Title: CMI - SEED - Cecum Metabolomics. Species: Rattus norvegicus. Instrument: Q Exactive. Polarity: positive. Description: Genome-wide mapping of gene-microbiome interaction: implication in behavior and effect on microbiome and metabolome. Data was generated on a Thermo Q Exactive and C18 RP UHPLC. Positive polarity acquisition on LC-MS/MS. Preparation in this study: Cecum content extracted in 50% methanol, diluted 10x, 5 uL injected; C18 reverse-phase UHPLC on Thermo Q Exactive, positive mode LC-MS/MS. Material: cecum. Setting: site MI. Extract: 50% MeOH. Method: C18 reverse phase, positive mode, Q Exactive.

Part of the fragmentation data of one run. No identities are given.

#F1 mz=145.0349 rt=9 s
84.960;29,
97.008;7,
121.966;16,
122.019;100

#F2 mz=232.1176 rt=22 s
70.066;14,
72.081;24,
84.044;15,
84.081;27,
86.060;13,
86.096;41,
90.055;31,
100.075;19,
101.060;38,
168.102;46,
186.112;77,
196.097;26,
214.107;43,
232.115;100

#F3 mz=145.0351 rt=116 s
84.960;19,
97.007;7,
121.966;15,
122.019;100

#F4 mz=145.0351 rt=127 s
62.929;4,
84.960;15,
97.007;8,
104.009;3,
121.966;18,
122.019;100

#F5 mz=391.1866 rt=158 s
181.197;5,
216.132;6,
234.985;6,
273.124;36,
291.134;6,
391.183;100

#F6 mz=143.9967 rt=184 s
62.929;8,
78.997;7,
84.960;100,
97.008;22,
102.013;7,
102.970;15,
120.023;80,
120.964;3,
121.027;3,
121.966;38,
122.019;94

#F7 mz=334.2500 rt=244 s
53.995;42,
61.058;47,
81.070;58,
85.065;82,
95.085;85,
106.005;61,
269.860;62,
297.217;57,
298.223;75,
315.227;100

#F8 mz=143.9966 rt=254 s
60.958;5,
62.929;12,
78.997;3,
79.018;10,
84.960;66,
88.023;6,
97.007;14,
102.013;3,
102.970;9,
103.955;8,
120.023;38,
121.966;68,
122.019;100

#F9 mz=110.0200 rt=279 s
67.055;10,
77.999;13,
81.070;5,
87.004;100,
96.009;9

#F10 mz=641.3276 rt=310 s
202.085;4,
212.066;33,
224.066;100,
224.087;5,
225.069;10,
315.167;16,
337.150;68,
338.154;4,
349.150;10

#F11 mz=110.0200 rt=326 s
67.054;12,
72.937;5,
77.999;15,
81.070;3,
87.004;100,
88.004;4,
96.009;7

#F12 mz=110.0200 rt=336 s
67.054;9,
77.999;14,
87.004;100,
96.009;8

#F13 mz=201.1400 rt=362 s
119.085;5,
125.927;5,
145.101;19,
159.117;11,
167.188;5,
173.132;6,
201.138;100

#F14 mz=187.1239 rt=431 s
60.064;4,
71.082;4,
83.086;5,
88.022;30,
122.964;8,
145.980;6,
187.123;100

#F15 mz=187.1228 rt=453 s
88.022;22,
122.965;13,
135.076;3,
187.123;100

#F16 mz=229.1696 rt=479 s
228.175;29,
228.233;7,
229.145;8,
229.170;100

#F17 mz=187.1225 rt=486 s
83.085;3,
84.875;2,
88.022;15,
122.964;12,
145.980;3,
187.122;100

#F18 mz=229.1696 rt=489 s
228.174;18,
228.231;15,
229.146;7,
229.169;100

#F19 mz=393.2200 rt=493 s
60.954;4,
205.918;4,
212.193;4,
307.136;10,
309.151;23,
311.167;27,
327.160;6,
329.177;100,
330.181;7,
347.189;34

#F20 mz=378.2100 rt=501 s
50.062;5,
51.924;5,
73.976;5,
121.100;7,
199.837;6,
333.152;10,
335.165;45,
337.182;100,
355.193;88,
370.967;9

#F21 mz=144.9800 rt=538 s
62.929;19,
103.955;15,
121.966;100,
144.982;4

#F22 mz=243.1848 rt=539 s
184.889;13,
243.185;100

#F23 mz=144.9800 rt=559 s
62.929;21,
103.955;15,
121.966;100,
144.982;4

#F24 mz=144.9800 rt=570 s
62.929;21,
103.955;13,
121.966;100,
144.982;4

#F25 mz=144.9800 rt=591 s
62.929;20,
103.955;13,
121.966;100,
144.982;5

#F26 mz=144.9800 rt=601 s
62.929;23,
103.956;13,
121.966;100,
144.982;6

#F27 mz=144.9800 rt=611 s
62.929;22,
103.955;12,
121.966;100,
144.982;5

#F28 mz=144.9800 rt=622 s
62.929;19,
103.955;16,
121.966;100,
144.982;4

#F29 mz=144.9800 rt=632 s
62.929;19,
103.955;14,
121.966;100

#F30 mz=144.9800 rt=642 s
62.929;17,
103.955;11,
121.966;100,
144.982;4

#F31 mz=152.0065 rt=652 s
62.039;20,
88.004;97,
89.002;29,
97.004;18,
97.009;100,
110.910;21,
115.965;30

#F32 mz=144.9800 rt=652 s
62.929;17,
103.955;11,
121.966;100

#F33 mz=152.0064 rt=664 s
88.004;100,
89.002;19,
97.009;18,
115.964;24

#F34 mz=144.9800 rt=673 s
62.929;21,
103.955;14,
121.966;100,
144.982;6

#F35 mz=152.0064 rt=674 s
73.074;12,
88.004;100,
89.002;15,
97.009;21,
138.092;16

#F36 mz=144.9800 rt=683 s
62.929;16,
103.955;13,
121.966;100

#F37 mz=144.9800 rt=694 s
62.929;23,
103.955;17,
121.966;100,
144.983;3
